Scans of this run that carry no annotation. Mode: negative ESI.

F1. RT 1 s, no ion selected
301.57: 549
339.00: 599
366.25: 999

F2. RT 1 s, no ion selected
301.67: 666
314.50: 666
373.50: 166
381.50: 166
402.50: 166
417.60: 583
443.00: 749
468.00: 999

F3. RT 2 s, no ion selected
301.25: 380
321.19: 761
358.82: 619
362.71: 143
403.00: 999

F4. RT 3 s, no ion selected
313.40: 212
321.29: 91
405.55: 242
419.00: 999
523.18: 605
804.50: 61

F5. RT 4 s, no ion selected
301.29: 187
318.12: 437
321.33: 156
339.75: 219
358.69: 999
443.20: 125
532.00: 281

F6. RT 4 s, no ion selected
339.22: 999
427.40: 856
442.50: 285

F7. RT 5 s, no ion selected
345.46: 999
358.00: 383
432.71: 64
444.00: 319
488.36: 106
533.12: 298

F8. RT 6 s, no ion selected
301.50: 726
313.80: 182
382.29: 272
388.00: 363
403.00: 954
452.82: 454
479.57: 999
511.50: 91
532.25: 636

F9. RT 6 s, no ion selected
302.86: 932
317.25: 999
340.70: 666
404.29: 799
418.00: 799
492.33: 533
670.00: 533

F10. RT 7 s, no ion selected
322.00: 799
340.82: 999
358.95: 649
362.75: 799
383.50: 150
389.00: 599
419.40: 300
516.64: 250

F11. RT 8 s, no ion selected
321.18: 999
434.29: 300

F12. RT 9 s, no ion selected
300.20: 166
342.50: 666
359.06: 999
365.25: 333
406.00: 666

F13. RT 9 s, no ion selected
302.86: 666
360.60: 999
379.18: 555
405.88: 777
418.64: 278
523.31: 777
612.60: 333

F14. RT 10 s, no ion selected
302.69: 466
320.89: 633
338.58: 899
358.60: 400
380.75: 266
403.82: 999
428.50: 533
538.00: 133

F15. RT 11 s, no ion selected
323.12: 874
373.15: 312
377.20: 250
387.40: 937
408.20: 250
428.88: 999

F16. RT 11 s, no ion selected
318.00: 571
341.12: 999
358.65: 714
402.86: 856
423.20: 285
481.50: 143
620.17: 642

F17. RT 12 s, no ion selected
338.66: 649
358.71: 300
379.18: 999
429.00: 749
451.29: 150
482.82: 500
536.60: 300
555.29: 150
639.25: 749
885.15: 250

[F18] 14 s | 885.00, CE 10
132.92: 408
304.94: 366
342.99: 394
356.95: 506
359.05: 492
383.05: 366
384.92: 633
397.02: 394
440.94: 436
443.19: 492
472.90: 450
491.94: 366
556.93: 436
596.92: 450
613.10: 422
618.82: 408
620.90: 394
622.86: 408
660.91: 647
680.91: 661
700.86: 436
756.76: 464
766.87: 577
780.82: 380
804.89: 436
844.91: 535
864.86: 549
884.88: 999

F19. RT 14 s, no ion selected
301.32: 999
315.00: 930
321.67: 482
359.11: 655
384.29: 207
407.64: 172
428.25: 344
462.71: 207
482.43: 344
500.36: 172
528.00: 517

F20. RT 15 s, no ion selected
321.80: 89
344.42: 999
357.50: 621
398.60: 466
430.75: 178

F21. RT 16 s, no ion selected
320.33: 129
338.67: 43
349.30: 129
358.98: 999

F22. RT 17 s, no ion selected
318.00: 164
321.71: 54
338.86: 999
405.88: 563
467.40: 109
473.75: 272

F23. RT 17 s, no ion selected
358.71: 599
366.60: 599
404.82: 999
514.71: 300
604.00: 899

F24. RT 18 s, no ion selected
377.53: 999
390.00: 133
470.82: 166
512.00: 150

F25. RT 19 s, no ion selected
314.00: 363
339.57: 454
343.67: 318
378.43: 999
398.12: 636
400.00: 136
415.00: 409
486.67: 636
534.75: 818

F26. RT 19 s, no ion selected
302.00: 238
359.08: 999
399.50: 95
403.64: 404
463.00: 214
514.50: 48
531.76: 738

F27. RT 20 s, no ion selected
322.60: 250
339.20: 166
346.00: 999
358.85: 416
406.00: 500
427.20: 166
699.40: 250

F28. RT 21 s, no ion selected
319.50: 514
339.37: 999
358.78: 314
387.29: 86
405.40: 171
464.00: 342
488.29: 86
571.09: 228
735.40: 171

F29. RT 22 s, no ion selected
385.67: 454
408.00: 121
425.00: 999
472.75: 242

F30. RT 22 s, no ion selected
321.25: 666
358.50: 999
417.40: 500
422.00: 749
464.00: 333

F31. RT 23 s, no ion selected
341.77: 999
355.14: 631
419.36: 263
493.00: 473
512.40: 368

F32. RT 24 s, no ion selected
301.25: 258
322.00: 387
339.00: 902
359.35: 838
377.00: 999
396.00: 258
405.00: 258
495.50: 64
574.71: 97

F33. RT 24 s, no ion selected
305.00: 999
343.00: 666
351.40: 333
359.13: 611
399.40: 333
406.17: 555
418.75: 500
445.67: 777

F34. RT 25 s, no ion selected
301.31: 583
319.60: 250
358.90: 666
366.29: 125
443.25: 333
471.25: 624
500.00: 333
788.00: 999
954.00: 749

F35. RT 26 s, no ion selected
337.57: 327
358.75: 922
384.00: 77
406.17: 192
418.83: 500
442.53: 999
524.00: 154

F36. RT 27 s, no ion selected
318.82: 999
391.50: 200
495.40: 599

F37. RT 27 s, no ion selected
323.12: 166
334.71: 83
358.88: 999
362.69: 527
380.00: 333
399.00: 749
409.00: 444
445.50: 111
499.20: 111
531.00: 583
569.38: 333

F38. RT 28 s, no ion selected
301.50: 80
319.64: 200
358.22: 280
368.80: 160
402.50: 679
419.60: 999
437.00: 839
441.50: 80
512.40: 240

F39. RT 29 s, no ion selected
319.12: 999
358.89: 928
721.29: 428
916.60: 428

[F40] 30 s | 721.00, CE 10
318.99: 191
325.01: 164
327.06: 142
355.05: 153
366.92: 153
384.89: 186
396.92: 404
422.96: 257
426.91: 142
452.89: 279
468.96: 207
475.05: 180
476.90: 180
478.98: 186
490.91: 153
496.94: 202
508.88: 191
516.94: 399
529.16: 197
537.06: 229
556.97: 273
580.89: 147
598.91: 284
600.92: 322
620.77: 175
660.84: 284
700.89: 317
720.85: 999

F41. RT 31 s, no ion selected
316.43: 250
322.83: 999
339.40: 150
360.00: 100
378.62: 300
397.40: 150
462.71: 75
492.00: 450

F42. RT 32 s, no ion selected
302.71: 136
323.10: 726
340.59: 999
358.90: 681
412.50: 91
531.50: 182
540.75: 363
552.29: 136

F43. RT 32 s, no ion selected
314.00: 200
319.36: 699
338.25: 999
349.50: 100
386.60: 300
400.00: 450
418.67: 400
430.00: 200
463.18: 500
470.25: 749

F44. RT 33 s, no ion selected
334.15: 357
341.42: 642
405.57: 714
443.40: 428
482.60: 428
531.50: 999
541.50: 143

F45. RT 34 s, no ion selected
314.50: 999
320.71: 406
344.60: 187
358.29: 375
389.00: 468
426.71: 94
444.29: 94
449.50: 62
468.71: 94
716.18: 312

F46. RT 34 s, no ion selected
303.00: 612
314.91: 258
322.64: 161
342.60: 193
354.20: 129
358.94: 999
378.00: 129
386.71: 774
405.43: 322
482.33: 322

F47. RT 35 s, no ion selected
323.00: 999
338.81: 559
404.24: 280
445.44: 719
531.29: 120
601.20: 160

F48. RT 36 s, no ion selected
358.89: 999
362.43: 357
379.00: 428
399.00: 214
403.11: 571
512.20: 714

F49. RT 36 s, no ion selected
302.00: 599
340.00: 100
342.00: 999
385.25: 749
551.50: 300

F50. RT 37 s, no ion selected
340.69: 999
358.33: 571
398.25: 500
406.20: 285
414.00: 642
427.75: 500

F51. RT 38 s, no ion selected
358.80: 170
380.65: 999
403.14: 617
486.50: 255
507.73: 383
562.88: 128

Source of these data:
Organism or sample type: Mus musculus
Instrument: ABI Sciex 5500 QTrap
Time: embryonic day 18.5
Genotype: Gpx4 knockout
Method: precursor scan 255, negative mode, C18
Material: embryonic eye lens
Run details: chromatography: Reversed phase; Thermo Accucore C18 (100 x 4.6mm, 2um); sample source: Eye lens tissue
Title: Deficiency in glutathione peroxidase 4 (GPX4) results in abnormal lens development and newborn cataract
Accession: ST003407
